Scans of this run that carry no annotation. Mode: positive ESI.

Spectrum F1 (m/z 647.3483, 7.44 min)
strong (>30%): 644.442 647.341
medium (5-30%): 133.086 239.086 265.104 311.295 312.296 371.223 527.390 567.447 568.467 643.437 645.439
weak (<5%): 177.113 221.135 528.395 543.386 569.455

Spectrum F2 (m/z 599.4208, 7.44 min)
strong (>30%): 599.413
medium (5-30%): 177.112 311.292 329.303 523.419
weak (<5%): 102.066 117.091 133.086 221.141 285.278 309.283 310.279 317.159 327.200 479.403 524.427 553.431 597.296

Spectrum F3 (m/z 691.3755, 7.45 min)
strong (>30%): 691.368
medium (5-30%): 571.419 572.421 589.428 590.430 591.437 687.467 688.466
weak (<5%): 142.938 239.086 265.099 309.280 391.278 573.425 592.442 611.475 612.493 689.472

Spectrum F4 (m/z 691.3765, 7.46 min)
strong (>30%): 691.368
medium (5-30%): 571.417 572.425 589.427 590.431 591.436 611.472
weak (<5%): 142.937 239.086 287.142 309.129 568.477 573.423 612.489 613.477 687.456 688.469 689.467

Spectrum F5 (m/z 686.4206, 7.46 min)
strong (>30%): 589.429 590.432
medium (5-30%): 571.419 591.437
weak (<5%): 233.069 605.402 606.407

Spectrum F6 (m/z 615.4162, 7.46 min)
strong (>30%): 615.409
medium (5-30%): 311.296 540.448
weak (<5%): 97.102 133.085 172.138 221.136 243.151 263.816 312.294 415.242 523.423 559.873 565.910 566.405 567.891 568.384 594.925

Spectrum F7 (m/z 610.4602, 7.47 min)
strong (>30%): 199.170 311.294
medium (5-30%): 133.087 143.107 171.138 177.112 200.174 221.139 227.201 267.268 312.296 313.301 487.359 593.422 610.452
weak (<5%): 210.121 258.160 604.705

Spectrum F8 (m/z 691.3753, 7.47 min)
strong (>30%): 691.369
medium (5-30%): 571.419 572.421 589.429 590.429 591.434 611.471 612.476
weak (<5%): 133.084 142.939 177.112 221.139 239.086 287.147 309.125 330.307 573.423 613.491

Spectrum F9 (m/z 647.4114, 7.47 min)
strong (>30%): 567.447 568.450
medium (5-30%): 133.086 177.111 221.138 265.167 283.173 285.281 311.295 312.298 329.306 371.230 569.455 609.444 644.443
weak (<5%): 197.229 241.256 330.304

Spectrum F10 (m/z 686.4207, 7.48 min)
strong (>30%): 589.430 590.435
medium (5-30%): 233.071 591.435 605.403
weak (<5%): 189.042 207.053 251.081 571.418 611.478

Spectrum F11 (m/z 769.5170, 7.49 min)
strong (>30%): 672.527 673.528 677.481
medium (5-30%): 311.293 674.536 678.477
weak (<5%): 117.093 133.086 303.104 309.283 312.297 675.531 693.452 767.797

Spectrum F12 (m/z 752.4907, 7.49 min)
strong (>30%): 672.526 673.527
medium (5-30%): 133.083 311.295 628.496 629.503 655.500 656.526 657.536 674.533 677.482 749.347
weak (<5%): 209.015 221.137 658.540 675.539 750.343 750.473

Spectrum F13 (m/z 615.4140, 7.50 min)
strong (>30%): 615.407
medium (5-30%): 311.291 556.894 565.409 565.916 567.894 568.392
weak (<5%): 133.087 284.276 557.405 557.898 559.378 559.855 566.416 566.912 568.905 570.377 596.029

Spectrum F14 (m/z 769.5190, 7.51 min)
strong (>30%): 672.526 673.530 677.482
medium (5-30%): 311.295 674.530
weak (<5%): 133.086 233.068 655.502 678.483 693.453 752.484 761.011 761.509 769.523

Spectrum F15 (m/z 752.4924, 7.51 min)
strong (>30%): 672.524 673.528
medium (5-30%): 311.294 655.495 656.529 657.529 674.526 677.479
weak (<5%): 133.086 207.014 221.137 628.494 675.525 742.976 749.333 750.988

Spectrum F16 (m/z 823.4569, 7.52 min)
strong (>30%): 823.445
medium (5-30%): 703.497 704.500 721.504 722.510 723.514
weak (<5%): 124.991 239.087 311.294 479.337 659.467 705.505 724.523 735.398 736.402 743.553 744.553 819.496

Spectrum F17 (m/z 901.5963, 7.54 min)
strong (>30%): 804.604 805.607 809.560
medium (5-30%): 806.611 810.562
weak (<5%): 117.090 133.087 234.076 251.086 517.345 735.398 737.468 804.471 807.616 884.559 889.517 897.593 898.587

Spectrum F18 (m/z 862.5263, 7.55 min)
strong (>30%): 765.534 766.538
medium (5-30%): 747.522 761.581 767.541
weak (<5%): 760.581 762.586 768.543 779.418 787.572

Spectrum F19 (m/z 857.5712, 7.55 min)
strong (>30%): 760.578 761.582 765.533
medium (5-30%): 762.586 766.538
weak (<5%): 133.086 277.101 311.299 693.449 763.580 845.483 853.608

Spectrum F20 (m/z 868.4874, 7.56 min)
strong (>30%): 747.523 868.477
medium (5-30%): 748.527 749.531 765.537 766.540 767.532 768.547 787.581 788.574
weak (<5%): 171.139 283.115 704.494 779.420 780.417 781.414 789.587 865.420

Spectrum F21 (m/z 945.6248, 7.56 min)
strong (>30%): 848.629 849.632 853.585
medium (5-30%): 133.086 251.076 779.421 850.637 851.640 854.591 928.587
weak (<5%): 321.123 773.424 825.524 852.616 929.578 933.527 934.542 941.637

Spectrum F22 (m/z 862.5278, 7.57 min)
strong (>30%): 765.534 766.537
medium (5-30%): 747.522 761.582 762.583 767.540
weak (<5%): 760.577 779.423 787.583

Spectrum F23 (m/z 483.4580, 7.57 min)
strong (>30%): 380.388
medium (5-30%): 329.688 381.392 382.395 424.823 425.323 427.300 427.799 428.299 435.802 438.288
weak (<5%): 133.085 210.112 318.701 329.188 424.344 425.825 438.792

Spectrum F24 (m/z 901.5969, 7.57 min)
strong (>30%): 804.604 805.608 809.559
medium (5-30%): 133.085 806.607 810.561
weak (<5%): 134.093 233.074 312.893 781.512 804.442 804.499 805.486 807.613 809.469 884.559 885.578 889.499

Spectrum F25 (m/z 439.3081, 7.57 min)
strong (>30%): 439.303
medium (5-30%): 381.285 421.353
weak (<5%): 221.139 240.147 257.251 285.161 287.151 288.993 303.110 347.821 355.197 373.276 383.270 394.263 394.429 404.698 437.759

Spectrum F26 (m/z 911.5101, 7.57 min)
strong (>30%): 911.497
medium (5-30%): 791.553 792.551 809.560 810.563 811.569 823.448 831.611
weak (<5%): 177.109 227.199 703.492 793.551 812.565 824.443 832.611 834.604 908.419 909.545

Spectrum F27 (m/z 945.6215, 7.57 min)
strong (>30%): 848.629 849.636 853.580
medium (5-30%): 779.423 850.634 854.587
weak (<5%): 97.100 133.088 221.144 233.095 278.097 295.102 780.423 855.588 861.454 928.577 933.523 943.983

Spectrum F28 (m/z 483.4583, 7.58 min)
strong (>30%): 380.389
medium (5-30%): 381.392 382.393 424.816 427.296 427.796 433.327 438.285 483.453
weak (<5%): 177.111 210.116 225.084 285.279 329.184 380.288 425.319 435.812 481.259

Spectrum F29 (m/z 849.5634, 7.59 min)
strong (>30%): 849.557
medium (5-30%): 284.267 721.508 765.528 766.532
weak (<5%): 133.093 171.140 227.205 309.279 311.291 395.926 649.379 650.372 705.424 706.457 722.514 846.634 847.255

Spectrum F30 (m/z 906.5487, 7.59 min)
strong (>30%): 809.560 810.562
medium (5-30%): 791.552 805.607 806.608 811.564 812.568 823.444 831.615 889.505
weak (<5%): 133.085 309.271 764.514 781.503 804.618 809.768 813.586 824.455

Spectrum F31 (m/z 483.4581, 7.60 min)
strong (>30%): 380.388
medium (5-30%): 133.089 311.300 381.391 424.816 425.322 427.295 435.811
weak (<5%): 308.086 326.697 329.186 329.695 382.395 425.816 427.795 428.295 434.350 463.043

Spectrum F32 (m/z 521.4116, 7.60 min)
strong (>30%): 283.262
medium (5-30%): 133.082 195.119 284.263 312.299 461.333
weak (<5%): 127.001 135.117 199.118 321.166 359.289 371.365 396.191 415.329 419.130 468.845 479.264 482.809

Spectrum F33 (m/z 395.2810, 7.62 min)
strong (>30%): 98.980 107.071 126.049 129.990 141.947 251.048 256.237 313.169 315.161 331.182 333.175 349.186 350.191 352.180 367.199 369.208 374.191 392.201

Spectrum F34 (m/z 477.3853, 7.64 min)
strong (>30%): 283.263
medium (5-30%): 284.266
weak (<5%): 102.044 109.100 133.088 151.096 161.842 185.098 226.860 239.153 285.269 286.272 399.324 421.352 433.349 449.222 452.333 475.262

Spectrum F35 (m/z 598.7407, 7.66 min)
strong (>30%): 311.296 312.298 598.732
medium (5-30%): 102.067 124.080 133.085 155.182 210.109 221.139 333.194 421.249 592.056 592.416 594.708 596.172 596.410 596.662 597.077

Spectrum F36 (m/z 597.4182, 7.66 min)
strong (>30%): 311.294 312.298 597.411
medium (5-30%): 102.074 111.120 124.079 343.190 387.275 497.226 554.767 585.718 586.416 591.406 591.487 591.747 592.068 593.052 593.397

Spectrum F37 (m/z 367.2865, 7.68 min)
strong (>30%): 367.282
medium (5-30%): 365.136
weak (<5%): 184.884 213.108 301.913 319.284 321.123 329.250 348.305 365.044 365.274

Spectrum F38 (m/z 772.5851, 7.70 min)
strong (>30%): 311.293 772.577
medium (5-30%): 109.096 113.132 133.078 203.015 209.018 237.272 239.146 265.158 309.280 312.298 446.261 488.452 640.672 673.742 755.538 757.553

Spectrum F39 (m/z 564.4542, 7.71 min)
strong (>30%): 309.277
medium (5-30%): 177.114 249.155 310.280 311.289 547.419 548.423
weak (<5%): 93.070 117.085 224.220 309.342 313.185 325.667 347.042 447.929 523.422 541.334 549.434

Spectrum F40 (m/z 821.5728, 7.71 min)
strong (>30%): 311.295 312.298
medium (5-30%): 113.060 133.088 134.087 146.089 155.095 175.099 177.113 199.096 267.258 309.279 313.301 817.607 818.614 818.794 819.531 819.623

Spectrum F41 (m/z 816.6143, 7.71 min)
strong (>30%): 311.293 312.297 799.575 816.604
medium (5-30%): 105.036 133.089 139.109 276.157 347.320 371.228 724.135 801.569 801.617 811.517 812.542 812.551 812.573 814.539

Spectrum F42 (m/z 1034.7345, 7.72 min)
strong (>30%): 227.200 1034.719
medium (5-30%): 135.823 151.147 171.137 199.169 216.169 228.205 309.282 311.289 312.302 321.219 503.854 865.602 978.636 992.893 994.008 1017.714

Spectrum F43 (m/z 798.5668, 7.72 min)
strong (>30%): 311.294 312.299
medium (5-30%): 133.086 177.113 309.276 313.301 591.356
weak (<5%): 89.059 112.120 124.090 144.082 243.156 321.248 377.211 769.938 794.521 795.500 796.713

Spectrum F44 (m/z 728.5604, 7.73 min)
strong (>30%): 311.294 711.526 728.552
medium (5-30%): 309.278 312.299 313.306 712.527 713.530
weak (<5%): 109.103 133.084 179.125 221.138 239.149 310.278 325.273 399.364 518.419 561.437

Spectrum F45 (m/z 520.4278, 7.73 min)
strong (>30%): 309.279 310.283
medium (5-30%): 311.291 503.392 520.422
weak (<5%): 153.123 177.114 221.139 239.145 300.178 309.201 350.845 393.923 501.371 504.395

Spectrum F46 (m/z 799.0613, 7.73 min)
strong (>30%): 311.295 799.053
medium (5-30%): 133.084 142.089 146.094 155.100 178.120 188.106 309.278 312.296 313.303 340.709 541.908 733.510 777.827 796.499 797.179 797.235

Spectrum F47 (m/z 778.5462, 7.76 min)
strong (>30%): 311.294 776.540 777.040 778.536
medium (5-30%): 133.084 177.112 312.297 775.579
weak (<5%): 144.077 166.093 175.100 199.126 309.197 309.276 774.511 775.511 776.678 776.946

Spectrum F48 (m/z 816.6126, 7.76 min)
strong (>30%): 311.294 312.298 816.608
medium (5-30%): 99.045 101.062 133.087 145.079 171.138 189.110 309.277 799.580 800.581 801.567 801.616
weak (<5%): 95.091 177.125 721.500 750.768

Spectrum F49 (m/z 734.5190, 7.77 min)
strong (>30%): 311.295 732.511 733.011 734.510
medium (5-30%): 133.087 312.297 313.296 449.234 724.499 724.998 726.472 726.973
weak (<5%): 309.281 463.248 713.537 724.000 727.477 730.548

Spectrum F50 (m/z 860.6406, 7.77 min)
strong (>30%): 227.200 311.295 858.614 860.630
medium (5-30%): 133.085 171.136 172.145 177.112 199.169 228.206 309.282 312.297 841.582 843.597 844.599 845.606
weak (<5%): 95.087 765.523

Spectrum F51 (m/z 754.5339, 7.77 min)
strong (>30%): 311.294
medium (5-30%): 133.085 177.113 309.277 312.298 313.296 746.518 747.499 750.495 751.488 752.501
weak (<5%): 114.065 202.117 367.178 547.741 658.359 711.696 752.029

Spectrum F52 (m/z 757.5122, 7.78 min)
strong (>30%): 311.293 754.522 755.028 755.537
medium (5-30%): 133.084 145.086 177.112 178.116 309.275 312.296 313.303 333.194 355.322 745.248 746.009 753.474 754.126 757.502

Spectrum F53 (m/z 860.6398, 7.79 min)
strong (>30%): 227.200 311.294 858.616 860.631
medium (5-30%): 171.137 199.168 228.203 309.278 312.298 841.591 843.605 844.609
weak (<5%): 133.085 172.141 177.114 313.297 842.585 845.594

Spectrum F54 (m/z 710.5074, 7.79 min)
strong (>30%): 311.294 710.497
medium (5-30%): 133.085 312.297
weak (<5%): 115.073 117.088 134.088 177.111 267.270 309.277 419.223 701.979 707.453

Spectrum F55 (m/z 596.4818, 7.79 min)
strong (>30%): 311.293 312.299 579.447
medium (5-30%): 95.085 145.087 199.166 207.119 244.896 275.780 313.292 327.201 332.230 429.367 471.354 548.360 562.742 580.448 592.677

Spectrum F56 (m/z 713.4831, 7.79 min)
strong (>30%): 311.295 312.297 710.498 711.000 711.504 713.477
medium (5-30%): 133.086
weak (<5%): 144.076 177.112 221.136 309.277 313.303 333.191 421.241 701.983 702.976 704.462 711.272

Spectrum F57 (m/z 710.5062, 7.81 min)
strong (>30%): 311.295 710.497
medium (5-30%): 133.087 177.111 312.298
weak (<5%): 95.087 102.064 111.118 188.101 243.119 287.150 289.162 309.284 313.301 704.965 707.448 708.411 708.467

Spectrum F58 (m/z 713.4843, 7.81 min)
strong (>30%): 311.295 312.298 710.499 710.995 711.511 713.475
medium (5-30%): 102.068 133.087 177.115 701.979
weak (<5%): 113.063 144.075 155.100 178.121 709.687 710.792 711.632 711.694

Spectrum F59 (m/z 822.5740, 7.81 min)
strong (>30%): 819.545 820.546 822.565
medium (5-30%): 537.284 619.371
weak (<5%): 217.103 312.296 313.302 411.218 427.261 538.289 593.354 631.041 675.428 801.467 802.589 818.627 819.215

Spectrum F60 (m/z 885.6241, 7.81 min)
strong (>30%): 171.139 227.200
medium (5-30%): 145.088 172.143 228.204 229.213 233.135 239.153 359.276 459.335 466.306 691.477 693.928 821.559 858.530 881.546 882.557 885.618

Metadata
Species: Homo sapiens
MS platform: maXis
Material: skin swab
Project: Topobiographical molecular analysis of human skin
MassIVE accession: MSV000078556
